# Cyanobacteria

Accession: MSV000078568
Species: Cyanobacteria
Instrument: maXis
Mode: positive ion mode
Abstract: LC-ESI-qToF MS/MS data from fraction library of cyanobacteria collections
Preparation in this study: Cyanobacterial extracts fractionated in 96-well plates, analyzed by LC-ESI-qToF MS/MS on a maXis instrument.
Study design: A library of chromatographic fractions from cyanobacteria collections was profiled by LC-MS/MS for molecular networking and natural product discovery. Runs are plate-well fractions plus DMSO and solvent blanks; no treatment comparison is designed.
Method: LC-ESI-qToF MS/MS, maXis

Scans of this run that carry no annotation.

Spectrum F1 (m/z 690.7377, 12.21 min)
688.7988 9
688.5439 14
688.4426 40
687.5267 13
687.4386 100
686.4392 18
624.8667 9
556.8587 13
486.8878 9
313.2849 12
307.2358 10
288.9178 9
281.9392 10
227.9491 9
226.9528 14
206.1208 11
158.9657 12
157.0815 9

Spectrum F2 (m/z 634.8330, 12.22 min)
632.4369 8
631.5248 9
631.4689 8
569.3073 8
566.8815 6
564.4673 26
563.4651 31
536.5736 6
498.9041 18
482.5268 9
431.9144 13
431.3624 6
430.9131 55
362.9251 62
294.9373 13
227.9545 11
226.9502 100
158.9645 36

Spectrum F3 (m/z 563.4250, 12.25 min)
561.4824 15
561.3893 34
560.5947 26
560.5707 21
560.5148 32
560.4521 29
560.3727 16
548.6113 16
526.8441 18
522.5553 18
520.5759 20
430.9159 52
362.9258 78
310.3099 26
294.9396 53
284.2960 20
226.9511 100
158.9649 56

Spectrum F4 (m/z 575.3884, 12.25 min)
573.8491 28
573.5347 53
573.4000 39
507.1441 25
489.2892 34
464.3025 35
463.2993 100
386.1116 25
371.1654 34
352.1981 28
351.1808 46
347.2431 25
329.2007 26
289.2128 27
269.1423 26
268.2995 32
235.1292 44
226.9552 26

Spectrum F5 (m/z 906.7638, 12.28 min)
770.8540 17
702.8694 12
634.8820 23
631.2413 7
567.8934 9
566.8976 13
563.4610 11
555.2415 7
524.8331 7
498.8997 8
430.9138 19
372.1655 6
362.9291 21
226.9928 7
226.9530 100
158.9630 25
156.0143 7
143.0869 7

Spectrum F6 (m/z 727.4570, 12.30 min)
727.4607 2
687.4464 11
686.4385 51
685.4362 100
226.9531 3
158.9626 3

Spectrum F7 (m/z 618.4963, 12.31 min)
615.5012 17
581.4834 23
580.2910 18
579.2919 62
578.2848 30
577.2833 90
562.2586 15
523.2194 66
522.2267 19
521.2254 79
335.0674 33
334.0731 15
333.0699 70
317.0570 40
315.0577 100
299.0277 13
226.9490 25
158.9636 19

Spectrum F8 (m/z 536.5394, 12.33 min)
534.4652 30
520.3730 28
493.5622 26
492.5509 43
482.5350 29
481.9305 32
469.2731 25
371.1625 26
294.9555 36
286.2891 29
285.2929 43
284.2935 100
256.2628 28
241.2042 32
226.9529 42
147.0717 27
130.1226 25
109.1000 26

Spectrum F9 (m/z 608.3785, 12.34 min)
606.8676 37
606.6210 42
606.3816 100
605.5063 84
605.4576 33
605.4085 31
506.5811 32
321.2377 56
284.2919 48
283.2638 46
282.3158 87
272.1958 37
265.9651 33
255.2279 40
214.1591 32
169.0546 41
158.9599 44
147.0838 36

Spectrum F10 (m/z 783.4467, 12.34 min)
781.6167 78
779.5230 40
663.4432 50
649.9111 40
634.9130 40
597.3081 41
537.3948 51
524.8306 40
500.9139 37
498.9120 42
440.1618 42
403.2475 73
337.2047 47
226.9542 100
181.0815 40
124.0865 42
123.0999 41
122.0953 62

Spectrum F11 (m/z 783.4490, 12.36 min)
781.7341 38
781.6170 66
780.8201 38
649.5173 39
595.4244 35
585.4791 36
563.5418 35
547.3870 38
432.2383 41
413.2731 38
374.8912 37
226.9556 100
223.1447 42
207.0995 38
195.0642 38
158.9643 38
124.0904 45
122.1066 42

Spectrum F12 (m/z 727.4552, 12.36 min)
724.6775 2
688.4351 3
687.4451 13
686.4393 42
686.3016 3
685.5676 4
685.4379 100
685.2960 2
663.5527 2
456.8492 2
350.2045 2
290.1679 2
158.9665 2

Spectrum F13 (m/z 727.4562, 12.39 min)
725.7639 2
725.6253 3
698.4890 3
687.4370 14
686.4391 47
685.4364 100
685.2843 2
672.0406 3
660.7999 3
594.9767 2
589.5002 3
430.9228 3
370.2316 3
362.9251 2
336.9224 3
298.9090 2
226.9498 5
144.0782 3

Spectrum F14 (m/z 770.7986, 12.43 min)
767.8806 8
702.8615 7
700.5377 6
637.0981 6
634.8671 15
566.8796 19
544.2082 5
498.9004 38
430.9110 38
414.2780 6
362.9248 19
294.9372 10
243.9457 6
235.7370 6
235.1434 7
226.9504 100
159.9744 5
158.9619 18

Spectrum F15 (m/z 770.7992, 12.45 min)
702.8706 22
634.8796 17
567.8878 10
566.8891 18
499.9041 7
498.9018 37
468.8716 8
431.9154 8
430.9121 29
365.9288 7
362.9252 23
328.6580 10
295.0165 7
226.9509 100
189.1647 8
159.9697 8
158.9648 27
108.0806 9

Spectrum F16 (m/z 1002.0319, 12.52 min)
770.7826 11
508.5591 14
494.5294 27
468.5137 16
467.5054 69
466.5034 100
451.1742 11
430.8819 25
420.8572 10
395.1048 10
389.8347 10
362.9019 26
341.1464 12
320.8415 15
268.9405 10
246.0946 10
227.9395 10
226.9359 44
